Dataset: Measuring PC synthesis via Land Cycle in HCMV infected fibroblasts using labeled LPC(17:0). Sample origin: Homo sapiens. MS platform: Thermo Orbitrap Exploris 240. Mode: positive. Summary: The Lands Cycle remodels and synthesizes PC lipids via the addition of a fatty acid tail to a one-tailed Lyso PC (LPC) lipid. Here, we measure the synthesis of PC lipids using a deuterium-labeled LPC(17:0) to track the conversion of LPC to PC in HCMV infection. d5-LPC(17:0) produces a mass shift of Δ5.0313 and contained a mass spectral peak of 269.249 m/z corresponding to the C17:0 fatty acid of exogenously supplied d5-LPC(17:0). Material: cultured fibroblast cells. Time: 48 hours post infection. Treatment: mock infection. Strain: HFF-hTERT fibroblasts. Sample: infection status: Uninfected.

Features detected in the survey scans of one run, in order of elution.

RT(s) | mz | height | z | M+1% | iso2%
71 | 209.1172 | 1.0e5 | - | - | -
86 | 374.7350 | 5.6e4 | - | - | -
86 | 457.7156 | 1.2e5 | - | - | -
86 | 515.6742 | 1.1e5 | - | - | -
86 | 774.5276 | 1.1e5 | - | - | -
86 | 490.6522 | 8.7e4 | - | - | -
86 | 1337.0809 | 8.5e4 | - | - | -
86 | 1041.2949 | 8.4e4 | - | - | -
86 | 1068.3144 | 7.4e4 | - | - | -
86 | 770.5339 | 7.1e4 | - | - | -
86 | 550.6080 | 6.7e4 | - | - | -
86 | 397.7599 | 6.0e4 | - | - | -
86 | 808.4994 | 5.8e4 | - | - | -
86 | 792.5979 | 5.8e4 | - | - | -
86 | 519.6683 | 5.3e4 | - | - | -
86 | 767.5763 | 5.2e4 | - | - | -
86 | 1303.1093 | 5.2e4 | - | - | -
86 | 668.5220 | 5.1e4 | - | - | -
86 | 800.5117 | 4.9e4 | - | - | -
86 | 726.4803 | 4.7e4 | - | - | -
86 | 610.5634 | 4.7e4 | - | - | -
86 | 765.5789 | 4.7e4 | - | - | -
86 | 283.8396 | 4.6e4 | - | - | -
87 | 782.4416 | 3.1e5 | 1 | 15 | 81
87 | 809.4605 | 2.2e5 | 1 | 15 | 79
87 | 778.4476 | 1.4e5 | - | - | -
87 | 786.4358 | 1.3e5 | - | - | -
87 | 802.5093 | 1.2e5 | - | - | -
87 | 776.5243 | 1.1e5 | - | - | -
87 | 1308.0641 | 1.0e5 | - | - | -
87 | 517.6713 | 1.0e5 | - | - | -
87 | 1306.0672 | 1.0e5 | - | - | -
87 | 631.5912 | 9.8e4 | - | - | -
87 | 958.3143 | 9.5e4 | - | - | -
87 | 430.6966 | 9.3e4 | - | - | -
87 | 635.5854 | 9.1e4 | - | - | -
87 | 432.6936 | 9.0e4 | - | - | -
87 | 372.7379 | 8.8e4 | - | - | -
87 | 548.6109 | 8.8e4 | - | - | -
87 | 1012.3522 | 8.7e4 | - | - | -
87 | 801.5467 | 8.6e4 | - | - | -
87 | 840.4002 | 8.5e4 | - | - | -
87 | 799.5500 | 8.5e4 | - | - | -
87 | 689.5496 | 8.2e4 | - | - | -
87 | 898.3587 | 7.8e4 | - | - | -
87 | 892.4406 | 7.2e4 | - | - | -
87 | 1362.1020 | 7.1e4 | - | - | -
87 | 1072.3086 | 7.0e4 | - | - | -
87 | 1043.2919 | 7.0e4 | - | - | -
87 | 751.5021 | 7.0e4 | - | - | -
87 | 1312.0583 | 7.0e4 | - | - | -
87 | 1333.0871 | 6.9e4 | - | - | -
87 | 724.4835 | 6.7e4 | - | - | -
87 | 1360.1057 | 6.7e4 | - | - | -
87 | 817.4922 | 6.5e4 | - | - | -
87 | 544.6903 | 6.2e4 | - | - | -
87 | 254.8237 | 6.0e4 | - | - | -
87 | 455.7186 | 5.9e4 | - | - | -
87 | 1331.0897 | 5.5e4 | - | - | -
87 | 838.4030 | 5.4e4 | - | - | -
87 | 745.5848 | 5.4e4 | - | - | -
87 | 662.5306 | 5.4e4 | - | - | -
87 | 1008.3581 | 5.4e4 | - | - | -
87 | 783.4772 | 5.1e4 | - | - | -
87 | 604.6458 | 4.9e4 | - | - | -
87 | 781.4434 | 4.8e4 | - | - | -
88 | 807.4636 | 2.3e5 | - | - | -
88 | 777.4863 | 1.4e5 | 1 | 28 | 86
88 | 633.5883 | 1.3e5 | - | - | -
88 | 805.4666 | 1.3e5 | - | - | -
88 | 775.4893 | 1.3e5 | - | - | -
88 | 691.5466 | 1.2e5 | - | - | -
88 | 606.5695 | 1.1e5 | - | - | -
88 | 399.7570 | 1.0e5 | - | - | -
88 | 985.3334 | 9.8e4 | - | - | -
88 | 923.3804 | 9.8e4 | - | - | -
88 | 664.5279 | 9.5e4 | - | - | -
88 | 797.5527 | 8.5e4 | - | - | -
88 | 927.3743 | 8.3e4 | - | - | -
88 | 546.6140 | 7.2e4 | - | - | -
88 | 256.8207 | 7.1e4 | - | - | -
88 | 778.5212 | 6.8e4 | - | - | -
88 | 869.4158 | 6.7e4 | - | - | -
88 | 832.4856 | 6.4e4 | - | - | -
88 | 803.5433 | 6.4e4 | - | - | -
88 | 1037.3737 | 6.3e4 | - | - | -
88 | 842.3970 | 6.3e4 | - | - | -
88 | 1126.2731 | 6.3e4 | - | - | -
88 | 716.5687 | 6.1e4 | - | - | -
88 | 1045.2888 | 6.1e4 | - | - | -
88 | 1304.0705 | 6.0e4 | - | - | -
88 | 492.6492 | 6.0e4 | - | - | -
88 | 1366.0971 | 5.9e4 | - | - | -
88 | 1330.1282 | 5.6e4 | - | - | -
88 | 794.5955 | 5.6e4 | - | - | -
88 | 1364.0998 | 5.4e4 | - | - | -
88 | 954.3202 | 5.4e4 | - | - | -
88 | 1358.1094 | 5.4e4 | - | - | -
88 | 1387.1240 | 5.4e4 | - | - | -
88 | 805.5404 | 5.3e4 | - | - | -
88 | 747.5818 | 5.0e4 | - | - | -
88 | 826.5685 | 5.0e4 | - | - | -
88 | 1095.3339 | 4.9e4 | - | - | -
88 | 837.5495 | 4.8e4 | - | - | -
88 | 861.5008 | 4.8e4 | - | - | -
88 | 896.3614 | 4.8e4 | - | - | -
88 | 370.7409 | 4.6e4 | - | - | -
89 | 772.5307 | 1.2e5 | - | - | -
89 | 834.4826 | 1.1e5 | - | - | -
89 | 952.3966 | 1.0e5 | - | - | -
89 | 813.4547 | 1.0e5 | - | - | -
89 | 693.5438 | 9.9e4 | - | - | -
89 | 865.4220 | 9.8e4 | - | - | -
89 | 806.5025 | 9.6e4 | - | - | -
89 | 956.3174 | 9.5e4 | - | - | -
89 | 983.3359 | 9.3e4 | - | - | -
89 | 459.7127 | 9.3e4 | - | - | -
89 | 484.7346 | 8.5e4 | - | - | -
89 | 1335.0836 | 8.2e4 | - | - | -
89 | 718.5656 | 7.8e4 | - | - | -
89 | 987.3303 | 7.4e4 | - | - | -
89 | 1016.2729 | 7.1e4 | - | - | -
89 | 900.3553 | 7.0e4 | - | - | -
89 | 981.3394 | 7.0e4 | - | - | -
89 | 788.4330 | 6.6e4 | - | - | -
89 | 1339.0773 | 6.3e4 | - | - | -
89 | 902.3527 | 6.0e4 | - | - | -
89 | 426.7759 | 5.8e4 | - | - | -
89 | 401.7541 | 5.8e4 | - | - | -
89 | 482.7375 | 5.7e4 | - | - | -
89 | 637.5822 | 5.7e4 | - | - | -
89 | 722.4864 | 5.6e4 | - | - | -
89 | 1300.1508 | 5.5e4 | - | - | -
89 | 720.5627 | 5.5e4 | - | - | -
89 | 687.6260 | 5.4e4 | - | - | -
89 | 513.6772 | 5.2e4 | - | - | -
89 | 424.7789 | 5.2e4 | - | - | -
89 | 1066.3174 | 5.2e4 | - | - | -
89 | 831.5242 | 5.1e4 | - | - | -
89 | 819.4894 | 5.1e4 | - | - | -
89 | 540.6962 | 4.7e4 | - | - | -
89 | 794.9527 | 4.6e4 | - | - | -
90 | 780.4447 | 2.8e5 | - | - | -
90 | 804.5057 | 1.2e5 | - | - | -
90 | 283.1750 | 1.2e5 | - | - | -
90 | 781.4803 | 1.0e5 | - | - | -
90 | 573.6328 | 9.5e4 | - | - | -
90 | 575.6298 | 9.3e4 | - | - | -
90 | 1310.0621 | 9.1e4 | - | - | -
90 | 608.5665 | 9.0e4 | - | - | -
90 | 666.5249 | 8.9e4 | - | - | -
90 | 488.6552 | 8.9e4 | - | - | -
90 | 1070.3113 | 8.1e4 | - | - | -
90 | 602.6488 | 7.5e4 | - | - | -
90 | 950.3997 | 7.0e4 | - | - | -
90 | 542.6932 | 6.5e4 | - | - | -
90 | 960.3114 | 6.5e4 | - | - | -
90 | 365.1053 | 6.2e4 | - | - | -
90 | 773.4923 | 5.9e4 | - | - | -
90 | 929.3712 | 5.9e4 | - | - | -
90 | 327.2013 | 5.8e4 | - | - | -
90 | 476.3064 | 5.7e4 | - | - | -
90 | 896.4348 | 5.4e4 | - | - | -
90 | 1039.2979 | 5.3e4 | - | - | -
90 | 1328.1320 | 5.3e4 | - | - | -
90 | 1128.2697 | 5.2e4 | - | - | -
90 | 1389.1219 | 5.2e4 | - | - | -
90 | 486.7316 | 5.1e4 | - | - | -
90 | 1350.1951 | 5.0e4 | - | - | -
90 | 1357.1465 | 4.9e4 | - | - | -
90 | 954.3935 | 4.9e4 | - | - | -
90 | 662.6043 | 4.8e4 | - | - | -
90 | 1323.1765 | 4.7e4 | - | - | -
90 | 780.5181 | 4.7e4 | - | - | -
91 | 836.4792 | 1.1e5 | - | - | -
91 | 867.4192 | 8.9e4 | - | - | -
91 | 1010.3552 | 8.6e4 | - | - | -
91 | 925.3776 | 8.4e4 | - | - | -
91 | 577.6268 | 7.5e4 | - | - | -
91 | 600.6518 | 7.5e4 | - | - | -
91 | 658.6103 | 7.4e4 | - | - | -
91 | 838.4765 | 7.4e4 | - | - | -
91 | 894.4377 | 6.8e4 | - | - | -
91 | 281.8426 | 6.0e4 | - | - | -
91 | 1014.3496 | 5.6e4 | - | - | -
91 | 695.5407 | 5.4e4 | - | - | -
91 | 434.6907 | 4.8e4 | - | - | -
91 | 414.2696 | 4.7e4 | - | - | -
91 | 747.5083 | 4.6e4 | - | - | -
91 | 1305.1056 | 4.5e4 | - | - | -
91 | 381.1672 | 8.8e4 | - | - | -
91 | 749.5049 | 7.5e4 | - | - | -
91 | 388.2542 | 6.1e4 | - | - | -
91 | 604.5724 | 5.5e4 | - | - | -
91 | 829.5220 | 4.9e4 | - | - | -
91 | 370.2588 | 4.6e4 | - | - | -
92 | 660.6072 | 7.9e4 | - | - | -
92 | 471.2141 | 7.4e4 | - | - | -
92 | 432.2803 | 5.1e4 | - | - | -
93 | 353.2223 | 1.4e5 | - | - | -
93 | 217.1046 | 8.7e4 | - | - | -
93 | 231.1202 | 5.0e4 | - | - | -
93 | 227.0863 | 4.8e4 | - | - | -
94 | 335.1253 | 6.6e4 | - | - | -
94 | 685.2838 | 5.5e4 | - | - | -
94 | 344.2278 | 5.5e4 | - | - | -
94 | 251.0890 | 4.8e4 | - | - | -
94 | 531.2717 | 4.6e4 | - | - | -
95 | 229.1046 | 2.6e5 | 1 | 9 | -
95 | 239.0890 | 6.7e4 | - | - | -
95 | 355.0634 | 5.9e4 | - | - | -
95 | 259.1323 | 2.0e5 | - | - | -
95 | 271.1515 | 6.1e4 | - | - | -
96 | 520.1689 | 1.8e5 | - | - | -
96 | 226.9515 | 1.5e5 | - | - | -
96 | 363.1567 | 9.3e4 | - | - | -
97 | 423.2142 | 1.4e5 | 1 | 30 | -
97 | 213.1097 | 8.3e4 | - | - | -
97 | 217.1069 | 7.4e4 | - | - | -
97 | 255.1202 | 6.4e4 | - | - | -
97 | 321.0944 | 6.0e4 | - | - | -
97 | 450.2334 | 5.6e4 | - | - | -
97 | 218.9197 | 5.3e4 | - | - | -
98 | 370.2951 | 2.1e5 | 1 | 26 | -
98 | 367.1322 | 1.6e5 | - | - | -
98 | 413.2663 | 1.3e5 | - | - | -
98 | 483.2717 | 1.1e5 | 1 | 31 | -
98 | 245.0975 | 6.1e4 | - | - | -
98 | 258.1359 | 5.1e4 | - | - | -
99 | 287.1464 | 1.6e5 | - | - | -
99 | 216.9226 | 1.3e5 | - | - | -
99 | 211.0941 | 8.8e4 | - | - | -
99 | 257.0995 | 8.0e4 | - | - | -
99 | 520.3328 | 5.3e4 | - | - | -
100 | 386.2901 | 1.6e5 | 1 | 27 | -
100 | 309.1267 | 9.3e4 | - | - | -
100 | 345.1882 | 8.3e4 | - | - | -
100 | 521.1723 | 7.6e4 | - | - | -
100 | 201.0905 | 6.9e4 | - | - | -
100 | 253.1046 | 6.9e4 | - | - | -
100 | 229.1410 | 5.8e4 | - | - | -
100 | 402.8244 | 5.0e4 | - | - | -
100 | 392.7957 | 4.8e4 | - | - | -
100 | 257.1359 | 2.3e5 | 1 | 18 | -
100 | 233.0783 | 1.3e5 | - | - | -
100 | 470.2020 | 9.2e4 | - | - | -
100 | 223.0941 | 9.1e4 | - | - | -
100 | 382.2799 | 5.4e4 | - | - | -
100 | 453.2248 | 5.2e4 | - | - | -
100 | 410.8561 | 4.8e4 | - | - | -
101 | 281.1745 | 1.7e5 | - | - | -
101 | 453.1755 | 1.0e5 | - | - | -
101 | 243.1202 | 7.4e4 | - | - | -
101 | 283.1151 | 4.6e4 | - | - | -
102 | 389.2510 | 1.8e5 | - | - | -
102 | 241.1046 | 1.1e5 | - | - | -
102 | 271.1151 | 7.4e4 | - | - | -
102 | 227.1254 | 6.1e4 | - | - | -
102 | 278.2453 | 5.8e4 | - | - | -
102 | 209.0784 | 5.6e4 | - | - | -
102 | 611.2459 | 4.7e4 | - | - | -
103 | 331.2090 | 5.2e5 | 1 | 23 | -
103 | 309.2271 | 3.1e5 | - | - | -
103 | 315.1777 | 2.1e5 | 1 | 25 | 97
103 | 225.1097 | 1.3e5 | - | - | -
103 | 267.1202 | 7.4e4 | - | - | -
103 | 598.2066 | 7.3e4 | - | - | -
103 | 475.1575 | 6.3e4 | - | - | -
103 | 329.1934 | 5.9e4 | - | - | -
103 | 398.2750 | 4.7e4 | - | - | -
104 | 226.1801 | 1.6e5 | - | - | -
104 | 235.0940 | 8.5e4 | - | - | -
104 | 368.2723 | 7.9e4 | - | - | -
104 | 425.2146 | 6.4e4 | - | - | -
104 | 431.0947 | 6.3e4 | - | - | -
104 | 473.1441 | 5.0e4 | - | - | -
105 | 384.2956 | 2.5e5 | - | - | -
105 | 333.1308 | 9.8e4 | - | - | -
105 | 233.0784 | 9.5e4 | - | - | -
105 | 269.1358 | 9.2e4 | - | - | -
105 | 237.1097 | 8.6e4 | - | - | -
105 | 311.1464 | 6.0e4 | - | - | -
105 | 281.1358 | 5.9e4 | - | - | -
105 | 221.1170 | 5.3e4 | - | - | -
105 | 433.2068 | 4.7e4 | - | - | -
105 | 266.1726 | 6.1e5 | - | - | -
105 | 597.2036 | 2.9e5 | - | - | -
105 | 342.1910 | 1.4e5 | - | - | -
106 | 281.1749 | 1.3e5 | - | - | -
106 | 252.1569 | 1.3e5 | - | - | -
106 | 353.1165 | 6.3e4 | - | - | -
107 | 367.2690 | 3.3e5 | - | - | -
107 | 250.1777 | 1.3e5 | - | - | -
107 | 282.2038 | 1.0e5 | - | - | -
107 | 265.1409 | 9.8e4 | - | - | -
107 | 207.1379 | 5.3e4 | - | - | -
108 | 442.3374 | 3.4e5 | 1 | 23 | -
108 | 261.1096 | 1.5e5 | - | - | -
108 | 279.1563 | 7.6e4 | - | - | -
108 | 283.1514 | 5.7e4 | - | - | -
108 | 255.1566 | 5.0e4 | - | - | -
108 | 385.2990 | 4.6e4 | - | - | -
109 | 253.1410 | 9.5e4 | - | - | -
109 | 267.1759 | 9.2e4 | - | - | -
109 | 263.1638 | 5.0e4 | - | - | -
110 | 217.0811 | 8.3e4 | - | - | -
110 | 277.1408 | 5.4e4 | - | - | -
111 | 251.1253 | 1.1e5 | - | - | -
111 | 209.1148 | 8.8e4 | - | - | -
111 | 295.1513 | 7.5e4 | - | - | -
111 | 243.0758 | 5.4e4 | - | - | -
111 | 368.2642 | 4.9e4 | - | - | -
111 | 241.1410 | 4.5e4 | - | - | -
112 | 211.1305 | 5.5e4 | - | - | -
112 | 412.2905 | 5.4e4 | - | - | -
112 | 310.2304 | 5.4e4 | - | - | -
113 | 361.1985 | 9.5e4 | - | - | -
113 | 217.1070 | 5.3e4 | - | - | -
114 | 440.2121 | 4.2e5 | 1 | 37 | -
114 | 441.2247 | 2.4e5 | 1 | 27 | -
114 | 345.2035 | 9.0e4 | - | - | -
114 | 267.1565 | 7.9e4 | - | - | -
114 | 823.3138 | 7.7e4 | 1 | 46 | -
114 | 507.1989 | 6.2e4 | - | - | -
114 | 247.1071 | 5.7e4 | - | - | -
114 | 317.1358 | 2.1e5 | 1 | 24 | -
114 | 274.2740 | 1.9e5 | - | - | -
114 | 319.1515 | 1.6e5 | 1 | 25 | -
114 | 223.1304 | 1.2e5 | - | - | -
114 | 265.1773 | 9.9e4 | - | - | -
114 | 309.2032 | 8.7e4 | - | - | -
114 | 605.3274 | 7.2e4 | 1 | 59 | -
114 | 219.0967 | 6.4e4 | - | - | -
114 | 271.1903 | 6.1e4 | - | - | -
114 | 293.1721 | 6.1e4 | - | - | -
114 | 239.1617 | 5.9e4 | - | - | -
114 | 225.1462 | 5.9e4 | - | - | -
114 | 254.2114 | 5.8e4 | - | - | -
114 | 291.1565 | 5.8e4 | - | - | -
114 | 223.0636 | 4.9e4 | - | - | -
115 | 489.2247 | 1.4e5 | 1 | 37 | -
115 | 237.1461 | 1.3e5 | - | - | -
115 | 333.1670 | 1.1e5 | - | - | -
115 | 209.1172 | 9.6e4 | - | - | -
115 | 365.1570 | 9.1e4 | - | - | -
115 | 239.1254 | 8.0e4 | - | - | -
115 | 245.0784 | 7.6e4 | - | - | -
115 | 297.1669 | 7.5e4 | - | - | -
115 | 307.1876 | 6.8e4 | - | - | -
115 | 221.1171 | 6.7e4 | - | - | -
115 | 311.2191 | 6.7e4 | - | - | -
115 | 251.1621 | 5.9e4 | - | - | -
115 | 239.1642 | 5.6e4 | - | - | -
115 | 325.1624 | 4.7e4 | - | - | -
116 | 782.4416 | 2.1e5 | - | - | -
116 | 784.4386 | 1.7e5 | - | - | -
116 | 780.4446 | 1.4e5 | - | - | -
116 | 786.4356 | 1.3e5 | - | - | -
116 | 484.2692 | 1.1e5 | 1 | 31 | -
116 | 267.1953 | 1.1e5 | - | - | -
116 | 265.1798 | 1.1e5 | - | - | -
116 | 775.4892 | 1.1e5 | - | - | -
116 | 778.4476 | 1.0e5 | - | - | -
116 | 277.1797 | 1.0e5 | - | - | -
116 | 772.5308 | 9.3e4 | - | - | -
116 | 777.4863 | 9.1e4 | - | - | -
116 | 311.1854 | 8.0e4 | - | - | -
116 | 770.5337 | 7.3e4 | - | - | -
116 | 779.4831 | 7.3e4 | - | - | -
116 | 279.1593 | 6.5e4 | - | - | -
116 | 664.5282 | 6.4e4 | - | - | -
116 | 666.5246 | 5.5e4 | - | - | -
116 | 360.2017 | 5.3e4 | - | - | -
116 | 762.6202 | 4.9e4 | - | - | -
116 | 788.4328 | 4.8e4 | - | - | -
117 | 774.5276 | 8.1e4 | - | - | -
117 | 337.1621 | 6.9e4 | - | - | -
117 | 608.5664 | 6.4e4 | - | - | -
117 | 765.5785 | 6.2e4 | - | - | -
117 | 251.1641 | 6.2e4 | - | - | -
117 | 490.6522 | 6.2e4 | - | - | -
117 | 514.3585 | 6.0e4 | - | - | -
117 | 237.1849 | 6.0e4 | - | - | -
117 | 221.1536 | 5.9e4 | - | - | -
117 | 767.5756 | 5.8e4 | - | - | -
117 | 209.1536 | 5.4e4 | - | - | -
117 | 776.5246 | 5.1e4 | - | - | -
117 | 769.5725 | 5.1e4 | - | - | -
117 | 254.8237 | 4.8e4 | - | - | -
118 | 500.3793 | 5.1e5 | - | - | -
118 | 281.1019 | 8.5e4 | - | - | -
118 | 247.1692 | 7.0e4 | - | - | -
118 | 425.3108 | 6.7e4 | - | - | -
118 | 256.8207 | 6.6e4 | - | - | -
118 | 546.6138 | 5.8e4 | - | - | -
118 | 259.1691 | 5.8e4 | - | - | -
118 | 263.1253 | 5.7e4 | - | - | -
118 | 295.1903 | 4.9e4 | - | - | -
119 | 419.2404 | 5.2e5 | - | - | -
119 | 267.1226 | 4.1e5 | 1 | 16 | -
